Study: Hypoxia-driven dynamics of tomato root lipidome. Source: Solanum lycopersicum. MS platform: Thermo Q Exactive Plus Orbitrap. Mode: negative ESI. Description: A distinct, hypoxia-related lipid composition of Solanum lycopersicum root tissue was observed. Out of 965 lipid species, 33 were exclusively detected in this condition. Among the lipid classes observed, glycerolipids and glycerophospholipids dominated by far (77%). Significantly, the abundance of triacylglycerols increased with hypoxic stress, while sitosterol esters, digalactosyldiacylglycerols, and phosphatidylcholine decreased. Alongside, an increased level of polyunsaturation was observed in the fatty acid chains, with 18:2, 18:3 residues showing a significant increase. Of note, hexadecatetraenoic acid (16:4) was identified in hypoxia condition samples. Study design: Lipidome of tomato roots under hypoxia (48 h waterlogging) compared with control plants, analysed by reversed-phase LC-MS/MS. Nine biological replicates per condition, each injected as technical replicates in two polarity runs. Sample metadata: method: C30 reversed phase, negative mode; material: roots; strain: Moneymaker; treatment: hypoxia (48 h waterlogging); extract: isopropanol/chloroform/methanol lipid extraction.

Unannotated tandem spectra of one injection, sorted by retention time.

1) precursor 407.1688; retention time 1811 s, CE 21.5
68.994:6 71.014:22 106.914:4 112.984:100 336.748:5

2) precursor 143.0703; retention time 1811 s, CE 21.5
69.065:66 78.934:77 99.044:100 113.925:89 143.071:96

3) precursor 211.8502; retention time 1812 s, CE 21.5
118.923:1 167.107:1 174.880:1 176.880:1 179.836:1 179.858:100 180.858:43 211.849:13

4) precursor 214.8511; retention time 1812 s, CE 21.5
179.882:2 182.859:100 182.884:1 186.113:1 214.849:16

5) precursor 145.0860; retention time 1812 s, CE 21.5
83.049:38 99.080:20 100.932:34 101.059:34 102.034:3 115.919:100 116.919:11 145.086:31

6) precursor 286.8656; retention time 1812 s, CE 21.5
100.889:3 112.984:9 160.888:9 254.875:100

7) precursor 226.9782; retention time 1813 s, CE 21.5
68.994:8 112.984:100

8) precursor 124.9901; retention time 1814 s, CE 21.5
64.021:8 96.959:100 124.990:97

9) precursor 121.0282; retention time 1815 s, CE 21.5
52.983:2 71.947:2 94.028:3 121.028:100

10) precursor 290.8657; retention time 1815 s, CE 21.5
80.015:1 112.984:1 164.888:11 230.255:1 258.876:100 258.905:2 290.865:4

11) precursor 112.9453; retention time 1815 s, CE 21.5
59.049:2 68.994:100

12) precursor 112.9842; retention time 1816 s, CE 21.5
59.049:3 68.994:100 112.984:8
